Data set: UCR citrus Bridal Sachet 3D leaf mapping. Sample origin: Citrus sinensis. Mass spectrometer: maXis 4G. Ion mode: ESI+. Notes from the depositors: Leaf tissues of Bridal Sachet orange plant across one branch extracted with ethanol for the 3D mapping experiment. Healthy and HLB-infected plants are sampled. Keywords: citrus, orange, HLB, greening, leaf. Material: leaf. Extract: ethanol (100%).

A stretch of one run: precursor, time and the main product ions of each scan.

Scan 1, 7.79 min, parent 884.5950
<pre>
884.6022(100%)
233.1911(17%)
133.0844(12%)
867.5931(11%)
234.1970(9%)
277.2168(9%)
868.6169(9%)
277.2563(8%)
638.1241(8%)
177.1158(7%)
345.4181(7%)
454.3274(7%)
149.0785(6%)
147.0768(6%)
122.0682(6%)
321.2370(6%)
299.9207(6%)
506.6869(6%)
824.9100(6%)
175.0989(5%)
674.1268(5%)
107.0642(5%)
</pre>

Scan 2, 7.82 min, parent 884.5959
<pre>
884.5945(100%)
233.1866(20%)
259.2173(13%)
89.0573(10%)
727.0557(8%)
867.5753(8%)
133.0836(8%)
165.0873(8%)
833.0372(8%)
289.0565(7%)
756.4169(7%)
419.2236(7%)
135.0698(6%)
260.0427(6%)
755.4506(6%)
258.9781(6%)
152.0665(5%)
199.0872(5%)
277.2216(5%)
529.4011(5%)
299.1848(5%)
372.6985(5%)
</pre>

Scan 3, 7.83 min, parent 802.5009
<pre>
802.5026(100%)
781.5158(7%)
218.0734(6%)
799.5597(6%)
798.5411(5%)
551.3102(5%)
331.1700(4%)
211.1325(4%)
271.1448(4%)
665.1671(4%)
237.1308(4%)
287.1457(4%)
799.5118(4%)
259.1155(3%)
292.1227(3%)
323.9400(3%)
375.1812(3%)
109.0644(3%)
307.9028(3%)
523.2692(3%)
798.5005(3%)
271.1758(3%)
</pre>

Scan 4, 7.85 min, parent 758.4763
<pre>
758.4749(100%)
287.1472(7%)
754.5220(6%)
685.3759(6%)
271.1501(4%)
127.0325(4%)
171.0613(3%)
755.5266(3%)
227.1268(3%)
332.1747(3%)
199.0896(3%)
183.0990(3%)
315.1772(3%)
360.8167(2%)
737.5156(2%)
365.0436(2%)
445.2186(2%)
419.2140(2%)
268.0948(2%)
278.2129(2%)
80.9425(2%)
217.0991(2%)
</pre>

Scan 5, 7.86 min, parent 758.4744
<pre>
758.4742(100%)
183.1021(5%)
243.1237(3%)
507.2797(3%)
685.3770(3%)
271.1542(3%)
347.1757(2%)
375.2021(2%)
754.5344(2%)
400.9264(2%)
684.9948(2%)
199.0951(2%)
449.3147(2%)
755.5516(2%)
301.1598(2%)
755.3943(2%)
756.4373(2%)
419.2355(2%)
753.7350(2%)
87.0423(2%)
229.1050(2%)
177.0854(2%)
</pre>

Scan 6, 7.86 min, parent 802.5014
<pre>
802.5015(100%)
798.5466(11%)
729.4187(7%)
799.5397(6%)
391.1964(5%)
551.3094(5%)
287.1467(5%)
199.0977(5%)
184.0756(5%)
215.0744(5%)
331.1700(5%)
798.4991(4%)
139.0604(4%)
757.4905(4%)
482.8397(4%)
552.3083(4%)
706.7896(4%)
232.0983(4%)
298.9275(4%)
347.1762(4%)
243.1232(3%)
278.2223(3%)
</pre>

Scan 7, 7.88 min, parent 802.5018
<pre>
802.5022(100%)
798.5527(15%)
199.0961(7%)
799.5800(5%)
184.1082(4%)
188.0598(4%)
767.8223(4%)
799.5481(4%)
332.9436(3%)
567.3032(3%)
227.1259(2%)
257.1412(2%)
375.8893(2%)
568.2939(2%)
647.9253(2%)
261.2299(2%)
287.1486(2%)
290.1487(2%)
307.0049(2%)
161.0716(2%)
246.1056(2%)
259.1190(2%)
</pre>

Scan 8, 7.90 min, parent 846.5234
<pre>
846.5276(100%)
808.0123(49%)
842.5717(16%)
843.5788(12%)
262.1010(11%)
844.8528(8%)
215.0871(8%)
222.9500(8%)
234.1979(7%)
491.8134(7%)
504.0471(7%)
611.3367(7%)
349.1819(6%)
694.0601(6%)
627.4750(6%)
239.9688(6%)
277.2233(6%)
435.1972(6%)
829.8267(6%)
319.9459(6%)
347.1660(6%)
603.0363(6%)
</pre>

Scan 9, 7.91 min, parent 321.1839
<pre>
321.1858(100%)
299.1682(11%)
218.0991(8%)
196.0218(8%)
299.0143(8%)
81.0644(7%)
213.0319(7%)
271.9647(6%)
145.0517(6%)
226.9341(6%)
248.9397(5%)
298.0853(5%)
277.0781(5%)
167.0220(4%)
251.0865(4%)
233.0677(4%)
290.9415(4%)
163.0255(4%)
225.0101(3%)
</pre>

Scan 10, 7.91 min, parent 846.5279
<pre>
846.5252(100%)
808.0055(36%)
843.5863(18%)
842.5812(14%)
509.3961(9%)
230.9289(8%)
611.3073(7%)
449.3006(7%)
479.2472(7%)
788.8314(7%)
841.5801(7%)
245.9300(6%)
626.8118(6%)
841.9888(6%)
505.2393(6%)
831.4902(6%)
171.0609(6%)
745.7255(5%)
121.0595(5%)
507.2933(5%)
393.9544(5%)
419.2160(5%)
</pre>

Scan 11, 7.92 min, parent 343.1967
<pre>
343.1943(100%)
327.1947(13%)
216.0675(9%)
153.0625(9%)
181.0439(8%)
218.9571(7%)
302.9954(6%)
283.1712(5%)
328.0759(5%)
196.0353(5%)
224.9337(5%)
301.1181(4%)
</pre>

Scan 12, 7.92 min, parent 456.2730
<pre>
456.2715(100%)
276.1562(19%)
389.2159(18%)
199.1245(12%)
454.2585(12%)
121.0606(11%)
389.7130(11%)
389.7406(9%)
437.3498(9%)
354.9382(9%)
155.1009(8%)
351.3260(8%)
423.4704(8%)
454.7671(8%)
412.2362(7%)
179.1351(6%)
346.4020(6%)
223.0557(6%)
331.9361(6%)
349.2910(6%)
129.0479(6%)
445.2880(6%)
</pre>

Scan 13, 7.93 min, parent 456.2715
<pre>
456.2720(100%)
166.0883(18%)
453.2554(13%)
389.2212(13%)
251.0775(13%)
453.7826(13%)
254.1445(10%)
89.0526(9%)
282.1773(9%)
437.3414(9%)
329.9727(8%)
186.1906(7%)
326.2152(7%)
454.3943(7%)
188.1030(7%)
428.2596(7%)
222.9499(7%)
114.1458(7%)
262.1034(7%)
91.0603(7%)
367.1480(6%)
390.2233(6%)
</pre>

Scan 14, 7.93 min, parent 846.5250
<pre>
846.5284(100%)
807.9974(14%)
842.5745(14%)
825.5499(13%)
843.5705(12%)
246.1134(9%)
463.2500(8%)
773.4327(8%)
288.1574(8%)
616.0469(8%)
676.2374(7%)
698.0177(7%)
807.8502(7%)
843.2834(7%)
165.0870(7%)
347.1714(7%)
518.9086(7%)
722.7979(6%)
271.1512(6%)
563.9712(6%)
786.2793(6%)
147.0845(6%)
</pre>

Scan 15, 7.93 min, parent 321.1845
<pre>
321.1841(100%)
207.0537(16%)
226.9421(12%)
221.9958(12%)
311.9044(12%)
205.0980(10%)
237.0020(10%)
274.0206(10%)
231.0137(9%)
278.9730(9%)
201.0991(8%)
208.1124(7%)
297.0553(7%)
115.0327(7%)
315.8905(6%)
91.0298(6%)
</pre>

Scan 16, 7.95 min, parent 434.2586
<pre>
434.2572(100%)
431.7510(11%)
431.2357(9%)
206.9576(7%)
330.2213(7%)
121.0853(7%)
338.9682(7%)
394.2256(6%)
241.1995(6%)
353.2199(5%)
163.0242(5%)
279.9151(5%)
121.0632(5%)
165.0330(4%)
403.0458(4%)
277.2136(4%)
165.0920(4%)
359.9947(4%)
215.0919(3%)
410.1875(3%)
144.0744(3%)
364.9686(3%)
</pre>

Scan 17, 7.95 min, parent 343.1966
<pre>
343.1942(100%)
300.1406(15%)
240.1156(14%)
200.1185(12%)
328.1755(12%)
253.9845(11%)
300.2567(11%)
262.8584(11%)
276.9648(11%)
163.0282(10%)
206.9377(10%)
259.0702(10%)
327.2127(10%)
321.1884(10%)
254.9793(9%)
280.9865(9%)
245.0453(8%)
267.1304(8%)
307.1544(8%)
225.1155(8%)
334.8916(8%)
277.0876(8%)
</pre>

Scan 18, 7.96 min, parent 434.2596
<pre>
434.2583(100%)
133.0838(24%)
415.2531(18%)
431.7598(16%)
431.2653(14%)
121.0605(11%)
221.1446(10%)
89.0569(8%)
293.9283(8%)
316.0530(7%)
432.7513(7%)
156.1000(7%)
352.9307(6%)
367.2287(6%)
199.1262(6%)
380.0317(6%)
257.1335(6%)
347.9408(6%)
263.8098(5%)
417.2564(5%)
86.9704(5%)
178.1078(5%)
</pre>

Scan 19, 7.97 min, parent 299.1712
<pre>
299.1709(100%)
163.0799(16%)
140.0066(16%)
87.0382(15%)
245.1503(15%)
196.0494(12%)
149.0114(12%)
166.9796(12%)
255.8655(11%)
285.0114(11%)
181.0424(11%)
161.0139(10%)
227.0326(10%)
246.9898(9%)
266.9859(9%)
286.0229(9%)
179.0562(9%)
247.9597(9%)
251.9573(8%)
163.0034(7%)
209.0784(7%)
</pre>

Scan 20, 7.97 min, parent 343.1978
<pre>
343.1962(100%)
327.1956(14%)
168.0698(12%)
294.9270(12%)
204.0688(11%)
207.0597(11%)
191.0024(10%)
269.0594(10%)
322.1770(10%)
321.1758(10%)
253.0860(9%)
230.9661(9%)
239.0420(8%)
331.0876(8%)
259.9678(8%)
230.9133(8%)
145.0223(7%)
182.0645(7%)
198.9849(7%)
227.1024(7%)
299.0782(7%)
312.0659(7%)
</pre>

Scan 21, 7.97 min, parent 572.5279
<pre>
559.3852(100%)
233.1918(45%)
121.0637(42%)
133.0824(29%)
165.0922(28%)
277.2231(28%)
447.2450(20%)
526.5112(19%)
177.1105(18%)
89.0557(15%)
147.0782(14%)
570.3255(14%)
135.0774(12%)
119.0879(12%)
103.0370(11%)
447.2905(10%)
278.2183(9%)
559.3387(8%)
560.3960(8%)
529.0012(7%)
119.0470(7%)
283.1711(7%)
</pre>

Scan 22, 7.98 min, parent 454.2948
<pre>
451.2935(100%)
89.0531(87%)
177.1139(53%)
239.1450(53%)
113.1341(40%)
386.7428(39%)
121.0687(34%)
199.1306(34%)
336.9871(32%)
147.0762(31%)
373.2044(31%)
252.9872(30%)
305.2038(30%)
318.9539(30%)
443.2925(30%)
383.0704(29%)
389.7422(29%)
451.0284(29%)
291.0242(28%)
388.0385(28%)
446.7761(28%)
390.1997(26%)
</pre>

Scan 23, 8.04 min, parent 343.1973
<pre>
343.1937(100%)
201.9748(16%)
152.0511(15%)
183.0780(15%)
89.0626(14%)
278.0331(14%)
251.0709(14%)
241.0054(13%)
277.1175(12%)
158.9270(12%)
212.9325(11%)
227.1043(10%)
233.0718(10%)
205.0884(9%)
321.1774(8%)
327.2104(6%)
303.0811(5%)
331.0026(5%)
</pre>

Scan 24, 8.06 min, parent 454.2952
<pre>
451.2986(100%)
452.3056(80%)
333.9533(29%)
424.8718(27%)
89.0519(26%)
389.2177(26%)
414.0179(24%)
188.1051(24%)
221.1373(24%)
447.7815(22%)
286.0747(21%)
165.0873(21%)
445.7823(20%)
277.2063(18%)
263.1314(18%)
309.2513(18%)
278.0137(17%)
432.0853(17%)
332.1689(16%)
80.9424(15%)
291.0582(15%)
315.1882(15%)
</pre>

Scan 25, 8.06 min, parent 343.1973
<pre>
343.1970(100%)
321.1925(22%)
182.1666(14%)
251.0844(13%)
325.0141(13%)
280.9858(12%)
161.0660(12%)
166.9137(12%)
269.0843(9%)
198.9771(9%)
277.1100(8%)
296.9240(8%)
315.9135(8%)
232.9642(7%)
233.1906(6%)
230.8742(6%)
240.9457(5%)
309.1505(5%)
263.1088(4%)
</pre>

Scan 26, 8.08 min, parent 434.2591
<pre>
434.2617(100%)
432.2488(14%)
431.7624(7%)
155.0954(7%)
423.2686(7%)
133.0426(6%)
209.1055(6%)
221.1394(6%)
279.1622(6%)
432.3638(6%)
102.0667(5%)
121.0607(5%)
153.0380(5%)
165.0957(5%)
387.7170(5%)
303.1480(5%)
219.1114(5%)
258.9099(5%)
407.1799(5%)
415.2332(5%)
294.9030(4%)
367.1960(4%)
</pre>

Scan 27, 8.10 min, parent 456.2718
<pre>
456.2686(100%)
277.2198(23%)
453.7859(23%)
165.0877(20%)
121.0628(18%)
155.1010(14%)
157.1055(14%)
147.0867(14%)
368.9068(11%)
124.0673(11%)
394.0612(11%)
453.2717(11%)
207.0616(10%)
407.2190(10%)
445.2825(10%)
454.2854(10%)
199.0921(9%)
347.9171(9%)
333.8373(9%)
453.1920(9%)
390.1477(8%)
87.0392(8%)
</pre>

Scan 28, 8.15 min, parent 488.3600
<pre>
471.3326(100%)
488.3637(82%)
359.2062(32%)
277.2154(25%)
472.3335(24%)
233.1892(22%)
133.0831(20%)
89.0567(11%)
360.2090(11%)
165.0931(10%)
473.3323(9%)
177.1100(8%)
163.0751(7%)
149.0979(7%)
121.0619(6%)
321.2540(6%)
234.1980(6%)
261.2249(6%)
278.2283(6%)
272.1574(5%)
315.1795(5%)
271.1636(5%)
</pre>

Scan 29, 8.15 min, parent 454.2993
<pre>
188.1027(100%)
133.0856(60%)
284.1336(53%)
452.2883(51%)
189.0403(49%)
451.2619(46%)
144.0734(44%)
251.0845(44%)
248.1343(43%)
113.1265(38%)
221.1418(38%)
389.7138(37%)
130.0834(34%)
80.9445(32%)
360.1747(32%)
389.2155(32%)
154.9330(29%)
199.1272(29%)
232.9417(29%)
374.8772(29%)
357.2383(26%)
433.2639(26%)
</pre>

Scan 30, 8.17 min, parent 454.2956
<pre>
452.2899(100%)
445.2809(76%)
165.0862(70%)
389.2093(64%)
451.2920(64%)
133.0834(57%)
166.0936(54%)
445.7899(46%)
168.0380(44%)
260.1641(44%)
326.2049(43%)
113.1365(40%)
262.1306(39%)
435.0177(39%)
437.4439(39%)
452.2151(39%)
339.1683(37%)
404.1668(37%)
380.8547(36%)
233.0721(34%)
80.9441(33%)
209.1186(33%)
</pre>

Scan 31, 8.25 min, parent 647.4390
<pre>
647.4454(100%)
89.0560(62%)
133.0844(52%)
233.1905(39%)
277.2168(37%)
177.1115(21%)
165.0893(20%)
536.3201(18%)
221.1405(18%)
94.0740(13%)
275.2451(13%)
535.3239(13%)
279.1627(13%)
322.2510(13%)
175.0965(12%)
315.1665(12%)
400.4012(12%)
581.3708(12%)
135.0751(11%)
552.0531(11%)
297.1831(11%)
191.1101(10%)
</pre>

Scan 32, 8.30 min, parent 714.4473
<pre>
714.4486(100%)
435.2158(4%)
375.2039(4%)
641.3537(4%)
277.2153(3%)
710.5097(3%)
171.0625(3%)
155.0656(3%)
169.0908(3%)
218.0753(3%)
479.2122(2%)
711.4058(2%)
263.1114(2%)
271.1192(2%)
321.2412(2%)
471.8784(2%)
268.9031(2%)
693.4355(2%)
331.1768(2%)
148.9953(2%)
158.0538(2%)
255.1462(2%)
</pre>

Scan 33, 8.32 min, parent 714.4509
<pre>
714.4507(100%)
271.1475(5%)
419.2255(5%)
246.1062(4%)
711.4829(4%)
331.1742(4%)
287.1550(4%)
463.2596(4%)
464.2876(3%)
710.5005(3%)
243.0921(3%)
641.3482(3%)
273.1488(3%)
303.1342(3%)
375.2044(3%)
202.0840(2%)
481.8564(2%)
133.0813(2%)
155.0484(2%)
463.2287(2%)
271.0365(2%)
177.0848(2%)
</pre>

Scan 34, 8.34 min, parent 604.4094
<pre>
604.4067(100%)
133.0842(18%)
89.0544(11%)
277.2182(11%)
491.2856(11%)
233.1894(9%)
177.1145(8%)
165.0934(7%)
221.1402(6%)
278.2117(6%)
321.2457(5%)
304.2437(5%)
559.3919(5%)
303.2328(4%)
559.3700(4%)
150.0637(4%)
259.2102(4%)
560.3835(4%)
321.1552(3%)
121.0620(3%)
193.1212(3%)
209.1296(3%)
</pre>

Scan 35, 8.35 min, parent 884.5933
<pre>
884.5905(100%)
89.0567(19%)
87.0396(16%)
233.1947(16%)
277.2094(16%)
867.5384(14%)
786.5643(12%)
839.9944(11%)
307.1773(11%)
209.1167(10%)
313.2786(10%)
387.3736(9%)
91.0510(9%)
485.2819(9%)
881.6229(9%)
148.0825(9%)
177.1253(9%)
303.1416(8%)
817.4850(8%)
242.9217(8%)
537.6646(8%)
90.0605(8%)
</pre>

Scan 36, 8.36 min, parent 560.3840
<pre>
560.3812(100%)
133.0839(14%)
277.2172(13%)
177.1144(9%)
233.1906(8%)
447.2612(8%)
89.0550(8%)
165.0883(7%)
515.3581(7%)
321.2410(7%)
516.3627(7%)
448.2583(6%)
221.1387(4%)
278.2220(4%)
149.0961(4%)
365.2789(3%)
121.0639(3%)
234.1965(3%)
403.2351(3%)
87.0404(3%)
166.0918(3%)
404.2426(3%)
</pre>

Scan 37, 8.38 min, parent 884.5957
<pre>
884.5950(100%)
233.1910(52%)
277.2159(24%)
121.0616(22%)
177.1113(22%)
867.5917(19%)
128.9513(13%)
388.8884(12%)
147.0839(12%)
87.0403(11%)
246.1125(10%)
406.8611(10%)
509.8327(10%)
177.0735(10%)
565.9152(10%)
868.5670(10%)
91.0479(9%)
135.0818(9%)
234.1953(9%)
259.2047(9%)
278.2199(9%)
694.4654(9%)
</pre>

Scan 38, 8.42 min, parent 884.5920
<pre>
884.5975(100%)
177.1095(15%)
277.2186(13%)
231.1836(10%)
233.1791(9%)
259.2003(9%)
137.0249(9%)
654.6326(9%)
150.0961(8%)
311.1154(8%)
326.9520(7%)
334.8792(7%)
586.7572(7%)
596.7445(7%)
121.0622(7%)
90.0620(6%)
309.1233(6%)
570.9361(6%)
699.5670(6%)
718.4860(6%)
477.7245(6%)
861.1445(6%)
</pre>

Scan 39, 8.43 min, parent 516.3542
<pre>
516.3563(100%)
133.0828(30%)
403.2316(21%)
277.2167(19%)
121.0658(11%)
89.0543(11%)
278.2241(10%)
177.1124(9%)
165.0922(9%)
321.2476(8%)
359.2050(7%)
471.3450(7%)
472.3347(6%)
387.2051(6%)
233.1842(6%)
442.8849(5%)
512.3387(4%)
271.1486(4%)
404.2427(4%)
207.1407(4%)
197.0903(4%)
390.9883(4%)
</pre>

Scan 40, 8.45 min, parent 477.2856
<pre>
477.2849(100%)
411.7343(6%)
475.7706(5%)
467.2843(4%)
474.3324(4%)
277.1570(3%)
475.2713(3%)
475.3486(3%)
85.0259(3%)
349.1268(3%)
245.1341(3%)
166.0877(2%)
293.8846(2%)
327.2054(2%)
90.9725(2%)
171.0619(2%)
357.7086(2%)
121.0621(2%)
393.2043(2%)
431.2517(2%)
358.2950(2%)
411.2448(2%)
</pre>

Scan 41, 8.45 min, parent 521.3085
<pre>
521.3085(100%)
519.2979(19%)
518.3669(14%)
507.4960(13%)
455.2516(8%)
277.2182(8%)
498.5022(8%)
221.1390(7%)
219.1223(7%)
357.9406(7%)
166.0867(6%)
484.0197(6%)
434.6543(6%)
477.1990(6%)
409.1684(6%)
442.7849(5%)
442.8130(5%)
478.1347(5%)
518.2852(5%)
313.2013(5%)
133.0666(5%)
368.8798(5%)
</pre>

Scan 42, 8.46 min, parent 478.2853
<pre>
478.2888(100%)
475.7917(18%)
411.7299(16%)
459.3028(16%)
476.3053(15%)
233.1939(13%)
365.1498(12%)
144.0840(11%)
121.0559(10%)
211.1236(10%)
313.8823(10%)
203.0538(9%)
188.1029(8%)
379.8807(8%)
165.0887(7%)
243.1460(7%)
251.0860(7%)
345.7208(7%)
393.0206(7%)
111.0702(7%)
232.8985(7%)
411.2247(7%)
</pre>

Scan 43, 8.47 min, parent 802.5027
<pre>
802.5015(100%)
798.5397(11%)
730.4127(6%)
799.4954(5%)
551.3052(5%)
463.2537(5%)
271.1625(5%)
218.0701(4%)
233.1940(4%)
250.9388(4%)
331.1752(4%)
604.9051(4%)
595.3315(4%)
305.9449(4%)
595.7688(4%)
340.8556(3%)
404.2454(3%)
521.2764(3%)
391.1882(3%)
567.2505(3%)
744.9067(3%)
799.6824(3%)
</pre>

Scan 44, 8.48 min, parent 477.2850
<pre>
477.2833(100%)
89.0569(16%)
475.2830(10%)
467.7922(9%)
475.7836(9%)
232.1333(8%)
475.3096(8%)
254.1445(8%)
474.3531(7%)
417.2207(7%)
277.2160(7%)
467.2941(7%)
210.1224(6%)
177.0633(6%)
411.2266(5%)
121.0618(5%)
102.0624(5%)
151.0987(4%)
192.0964(4%)
277.1086(4%)
163.1204(4%)
175.0987(4%)
</pre>

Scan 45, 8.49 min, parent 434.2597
<pre>
434.2561(100%)
431.7488(15%)
380.1660(14%)
432.7399(12%)
177.1111(12%)
146.1033(11%)
108.0134(11%)
148.9017(11%)
431.2549(11%)
402.6655(10%)
432.2828(10%)
113.1346(9%)
131.0669(9%)
221.1373(9%)
393.8628(9%)
80.9355(8%)
89.0447(8%)
121.0672(8%)
423.2329(8%)
383.1764(8%)
392.4436(8%)
179.0549(7%)
</pre>

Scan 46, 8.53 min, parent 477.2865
<pre>
477.2819(100%)
467.2915(26%)
89.0556(25%)
221.1387(24%)
475.2729(19%)
113.1328(17%)
412.7310(15%)
144.0730(14%)
166.0874(14%)
233.1948(14%)
387.1625(14%)
177.1041(14%)
191.0289(14%)
248.1308(13%)
226.1131(12%)
459.2771(12%)
80.9441(11%)
468.2928(11%)
232.1375(11%)
385.1780(11%)
445.2437(11%)
326.2016(11%)
</pre>

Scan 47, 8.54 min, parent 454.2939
<pre>
451.2929(100%)
121.0634(81%)
165.0844(81%)
277.2156(79%)
283.1794(72%)
389.2197(67%)
272.0078(65%)
169.9873(63%)
210.1149(61%)
221.1423(54%)
161.1276(53%)
188.1051(53%)
232.1264(53%)
302.2127(51%)
177.1056(47%)
219.1222(47%)
232.0931(47%)
288.9458(47%)
451.2360(47%)
89.0559(46%)
144.0725(46%)
313.1291(46%)
</pre>

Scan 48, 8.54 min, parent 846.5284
<pre>
846.5272(100%)
808.0054(27%)
808.0605(14%)
842.5943(13%)
640.3367(11%)
543.9680(11%)
221.1474(10%)
287.1461(10%)
842.7531(10%)
843.5696(9%)
809.0059(9%)
563.9467(8%)
507.2682(8%)
810.0169(8%)
844.5961(8%)
135.0440(8%)
254.9748(7%)
290.1337(7%)
655.9777(7%)
212.9179(7%)
568.3062(7%)
603.7356(7%)
</pre>

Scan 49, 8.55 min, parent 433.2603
<pre>
433.2575(100%)
431.2488(32%)
431.7451(23%)
367.2080(16%)
177.1111(14%)
409.2495(10%)
133.0864(9%)
226.9439(9%)
278.2190(9%)
232.1339(8%)
416.2836(8%)
210.0995(7%)
326.9509(7%)
348.7339(7%)
276.1577(7%)
199.1218(6%)
423.2485(6%)
266.9726(6%)
396.0998(6%)
416.2526(6%)
349.0376(6%)
397.2039(5%)
</pre>

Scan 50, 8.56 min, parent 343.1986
<pre>
343.1942(100%)
332.3989(21%)
327.1986(19%)
208.0580(15%)
165.0365(13%)
89.0594(13%)
146.0556(13%)
159.0663(13%)
174.0742(13%)
321.2463(11%)
152.0546(11%)
277.1606(11%)
283.1284(11%)
316.0956(11%)
177.1093(10%)
272.9804(10%)
215.0251(9%)
222.9095(9%)
252.9657(9%)
251.0755(9%)
302.1211(9%)
252.8069(8%)
</pre>

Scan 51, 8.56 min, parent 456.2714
<pre>
456.2727(100%)
133.0848(20%)
453.2665(17%)
391.1988(15%)
419.2326(14%)
453.7715(14%)
155.0900(12%)
270.1393(12%)
165.0928(12%)
159.0843(11%)
445.2813(11%)
379.4048(11%)
232.0838(9%)
166.0932(8%)
131.0715(8%)
161.1201(8%)
155.0680(8%)
210.1072(8%)
363.1691(8%)
380.9272(8%)
191.9372(7%)
262.1289(7%)
</pre>

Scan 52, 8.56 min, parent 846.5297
<pre>
846.5340(100%)
807.9946(33%)
842.5815(22%)
155.0672(10%)
507.2874(8%)
391.2093(7%)
121.0640(6%)
356.6581(6%)
157.9650(5%)
675.9810(5%)
842.5215(5%)
322.0882(5%)
359.9418(5%)
581.9089(5%)
729.4245(5%)
523.2813(5%)
580.8603(5%)
576.8323(5%)
133.0877(5%)
172.0720(5%)
360.9276(5%)
475.8676(5%)
</pre>

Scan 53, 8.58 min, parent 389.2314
<pre>
389.2330(100%)
387.2279(26%)
249.1186(8%)
251.0812(7%)
207.0520(6%)
353.1412(5%)
368.8896(5%)
331.0833(4%)
227.0424(4%)
362.9789(4%)
321.1245(4%)
224.0446(3%)
314.9520(3%)
357.0593(3%)
311.0116(3%)
209.0141(3%)
342.0459(3%)
383.3259(2%)
206.9062(2%)
350.9123(2%)
276.1056(2%)
</pre>

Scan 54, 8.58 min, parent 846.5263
<pre>
846.5316(100%)
808.0040(22%)
843.5867(13%)
842.5728(11%)
435.2201(10%)
611.3220(7%)
675.9832(7%)
809.0042(6%)
171.0652(6%)
232.0903(6%)
326.1584(6%)
844.7035(5%)
543.9591(5%)
248.9203(5%)
321.9555(5%)
350.1658(5%)
243.1183(5%)
343.3784(5%)
177.1028(5%)
340.9298(5%)
353.2096(5%)
628.2842(5%)
</pre>

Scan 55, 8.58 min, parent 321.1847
<pre>
321.1834(100%)
184.0193(18%)
218.0957(17%)
283.1294(15%)
153.0701(14%)
140.1428(12%)
170.8686(11%)
300.1780(9%)
242.9061(8%)
139.0503(8%)
247.0121(7%)
223.0956(6%)
249.0527(6%)
319.1357(6%)
</pre>

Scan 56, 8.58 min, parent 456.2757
<pre>
456.2690(100%)
453.7684(44%)
180.0705(13%)
277.2222(13%)
403.6761(13%)
121.0480(12%)
248.1295(11%)
450.0982(11%)
146.1058(11%)
118.0251(10%)
175.0950(10%)
155.0985(9%)
151.0609(9%)
380.1824(9%)
415.0449(9%)
445.2919(9%)
87.0414(8%)
183.0806(8%)
131.0724(8%)
132.9823(8%)
199.1249(8%)
375.1962(8%)
</pre>

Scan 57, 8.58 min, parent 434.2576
<pre>
434.2617(100%)
133.0875(20%)
431.7540(10%)
177.1125(9%)
315.2053(8%)
166.0867(8%)
391.2005(7%)
116.9169(7%)
412.9994(7%)
415.2501(7%)
221.1375(6%)
273.8680(6%)
348.1350(6%)
145.0264(6%)
251.0791(6%)
89.0551(6%)
417.2494(6%)
254.1273(5%)
331.1812(5%)
336.9298(5%)
431.2484(5%)
368.9736(5%)
</pre>

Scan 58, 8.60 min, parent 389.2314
<pre>
389.2360(100%)
387.2199(31%)
387.7284(20%)
161.0856(8%)
121.0656(7%)
135.0238(7%)
187.1002(7%)
125.0303(7%)
133.0844(6%)
353.1213(6%)
226.9177(6%)
321.9206(6%)
326.8547(6%)
366.2531(6%)
135.0473(6%)
387.1575(5%)
387.6979(5%)
277.2168(5%)
249.0676(5%)
329.1559(5%)
371.2279(5%)
206.0194(5%)
</pre>

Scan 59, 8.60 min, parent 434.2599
<pre>
434.2609(100%)
432.2571(28%)
133.0827(26%)
89.0546(25%)
121.0620(21%)
146.0592(18%)
152.9601(18%)
121.9676(16%)
188.1043(16%)
243.1211(16%)
316.2780(15%)
431.7563(15%)
215.0907(14%)
303.1481(14%)
356.9100(14%)
165.0906(13%)
247.2026(13%)
240.1067(12%)
267.1429(12%)
278.9517(12%)
335.3614(12%)
341.1825(12%)
</pre>

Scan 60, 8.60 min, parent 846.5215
<pre>
846.5239(100%)
807.9952(30%)
843.5829(9%)
336.1305(7%)
725.3257(7%)
103.0360(6%)
773.4022(6%)
250.0118(6%)
263.9477(6%)
479.2360(6%)
842.5688(6%)
612.8265(6%)
436.2337(5%)
567.2757(5%)
598.5137(5%)
842.6042(5%)
155.0673(5%)
344.9295(5%)
410.2859(5%)
271.1557(5%)
301.1583(5%)
458.2941(5%)
</pre>

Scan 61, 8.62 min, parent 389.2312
<pre>
389.2297(100%)
387.2221(73%)
387.7256(24%)
244.9971(14%)
346.8472(14%)
241.0450(13%)
299.6797(13%)
195.0073(12%)
343.1931(11%)
371.2354(11%)
202.9557(11%)
386.3164(11%)
221.1335(10%)
386.9169(10%)
234.2014(9%)
268.9753(9%)
301.1807(9%)
310.8725(9%)
157.0401(8%)
233.0599(8%)
312.1517(8%)
234.0729(7%)
</pre>

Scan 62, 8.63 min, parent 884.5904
<pre>
884.5905(100%)
89.0553(17%)
867.5600(9%)
165.0927(7%)
176.0945(7%)
163.0726(5%)
163.1126(5%)
639.7949(5%)
91.0516(5%)
276.2429(5%)
777.8737(5%)
133.0731(5%)
375.1978(5%)
580.1957(5%)
211.1328(4%)
567.3216(4%)
148.0725(4%)
216.1063(4%)
882.2441(4%)
151.0684(4%)
259.2075(4%)
233.1784(4%)
</pre>

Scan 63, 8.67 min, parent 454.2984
<pre>
451.3020(100%)
452.3002(97%)
454.3004(68%)
121.0679(50%)
113.1257(46%)
387.2592(46%)
165.0940(44%)
302.9532(44%)
380.9174(42%)
89.0534(39%)
355.0002(39%)
147.0783(38%)
172.0648(35%)
216.9316(35%)
233.2022(28%)
316.9540(28%)
319.1985(26%)
451.2309(24%)
397.2869(22%)
209.9116(21%)
380.9478(21%)
405.0576(21%)
</pre>
